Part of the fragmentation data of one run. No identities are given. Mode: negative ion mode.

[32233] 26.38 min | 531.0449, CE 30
[59.014, 569] [100.934, 610] [141.016, 528] [203.033, 999]

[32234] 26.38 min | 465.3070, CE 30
[59.014, 999] [87.008, 343] [97.066, 488] [405.285, 435]

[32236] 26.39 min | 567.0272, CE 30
[61.988, 108] [82.971, 84] [141.017, 999] [157.012, 483] [158.977, 117]
[223.021, 105] [223.219, 88] [258.090, 97]

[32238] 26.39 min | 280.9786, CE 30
[107.856, 419] [116.972, 999]

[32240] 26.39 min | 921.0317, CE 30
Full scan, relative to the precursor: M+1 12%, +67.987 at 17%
[100.935, 265] [127.085, 246] [141.017, 838] [265.009, 607] [332.110, 222]
[347.012, 999] [553.459, 272]

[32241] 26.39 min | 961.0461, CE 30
[141.017, 999] [151.205, 475] [173.744, 380] [208.413, 372] [223.024, 410]

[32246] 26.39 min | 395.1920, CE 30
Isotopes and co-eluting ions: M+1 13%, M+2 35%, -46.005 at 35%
[53.657, 864] [84.026, 927] [183.242, 999]

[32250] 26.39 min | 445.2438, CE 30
[59.014, 581] [100.934, 643] [116.972, 999] [141.017, 365] [143.071, 446]
[206.791, 401] [236.964, 366] [295.687, 399] [445.243, 737]

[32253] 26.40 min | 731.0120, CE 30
[100.934, 636] [120.091, 346] [129.912, 320] [141.017, 999] [157.012, 420]
[158.976, 467] [179.794, 308] [338.372, 278] [457.093, 341] [605.233, 322]
[629.974, 282]

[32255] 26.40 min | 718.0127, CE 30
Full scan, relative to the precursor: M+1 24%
[100.934, 503] [141.018, 626] [143.992, 999] [158.977, 640] [238.890, 371]
[245.990, 338] [279.232, 458] [285.856, 326] [399.016, 344]

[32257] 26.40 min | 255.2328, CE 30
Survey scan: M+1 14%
[87.009, 8] [154.948, 5] [172.958, 12] [173.045, 15] [255.233, 999]

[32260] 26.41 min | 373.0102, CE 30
[59.014, 999] [115.845, 279] [127.002, 744] [141.018, 475] [207.154, 231]
[332.262, 210]

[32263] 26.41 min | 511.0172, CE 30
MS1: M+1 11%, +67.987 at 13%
[59.014, 93] [61.988, 129] [65.914, 82] [101.003, 139] [141.017, 999]
[155.090, 100] [183.006, 550] [265.008, 196] [266.278, 94]

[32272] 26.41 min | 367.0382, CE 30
[53.417, 368] [95.753, 413] [121.030, 999] [260.002, 379]

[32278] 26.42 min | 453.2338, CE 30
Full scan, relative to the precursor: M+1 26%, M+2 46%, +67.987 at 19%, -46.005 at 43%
[148.668, 979] [227.009, 999] [350.707, 886]

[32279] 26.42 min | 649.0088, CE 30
[81.078, 431] [100.934, 999] [132.843, 487] [141.017, 881] [158.975, 767]
[187.114, 452] [609.896, 460]

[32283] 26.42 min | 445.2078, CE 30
[59.014, 999] [66.030, 753] [87.056, 691] [116.973, 796] [172.915, 578]
[295.303, 621] [399.239, 756]

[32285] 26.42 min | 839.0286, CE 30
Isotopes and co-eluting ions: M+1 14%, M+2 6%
[141.017, 462] [173.221, 218] [183.005, 219] [266.982, 303] [306.997, 999]
[348.986, 345] [430.989, 982] [512.989, 295] [577.949, 227] [633.445, 232]

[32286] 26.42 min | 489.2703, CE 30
[59.014, 999] [158.976, 896] [161.011, 638] [214.778, 611]

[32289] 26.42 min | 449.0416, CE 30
[59.014, 999] [98.912, 943] [104.078, 924] [113.061, 954] [128.140, 824]

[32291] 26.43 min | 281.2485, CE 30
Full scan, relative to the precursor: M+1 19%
[116.973, 10] [198.932, 7] [281.249, 999]

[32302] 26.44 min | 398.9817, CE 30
[59.014, 999] [136.024, 392] [209.902, 423] [370.676, 427] [396.881, 412]

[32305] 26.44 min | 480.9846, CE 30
[61.988, 999] [65.051, 761] [65.055, 734] [72.000, 750] [101.878, 714]
[129.956, 782] [162.804, 682] [234.975, 745] [240.923, 730] [275.108, 710]
[297.324, 777]

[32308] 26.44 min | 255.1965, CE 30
[172.958, 999] [173.045, 658]

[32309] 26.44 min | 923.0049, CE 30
[100.075, 861] [103.369, 921] [105.259, 916] [164.677, 999]

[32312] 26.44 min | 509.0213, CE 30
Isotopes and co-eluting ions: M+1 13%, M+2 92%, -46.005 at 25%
[65.203, 369] [113.213, 323] [141.017, 999] [206.998, 447] [265.267, 380]
[374.588, 342]

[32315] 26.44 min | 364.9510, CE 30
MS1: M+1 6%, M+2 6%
[51.774, 44] [53.237, 47] [56.603, 42] [59.878, 50] [67.281, 42]
[190.613, 48] [200.945, 999] [282.949, 184]

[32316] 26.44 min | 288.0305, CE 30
[55.972, 72] [59.014, 999] [146.194, 61]

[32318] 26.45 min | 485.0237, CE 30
[59.014, 503] [141.017, 971] [157.011, 999] [196.116, 526] [209.094, 434]
[482.797, 524]

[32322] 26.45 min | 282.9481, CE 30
[55.064, 43] [59.014, 110] [200.945, 999]

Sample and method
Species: Caenorhabditis elegans
Mass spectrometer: Thermo Orbitrap ID-X Tribrid
Study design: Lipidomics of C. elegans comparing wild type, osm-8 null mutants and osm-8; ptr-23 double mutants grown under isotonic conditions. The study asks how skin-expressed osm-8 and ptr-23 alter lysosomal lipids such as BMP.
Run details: material: whole worms (day 1 adults); genotype: wild type; medium: NGM plates with OP50, 51 mM NaCl; method: negative mode lipidomics, C18; time: day 1 adult
Project: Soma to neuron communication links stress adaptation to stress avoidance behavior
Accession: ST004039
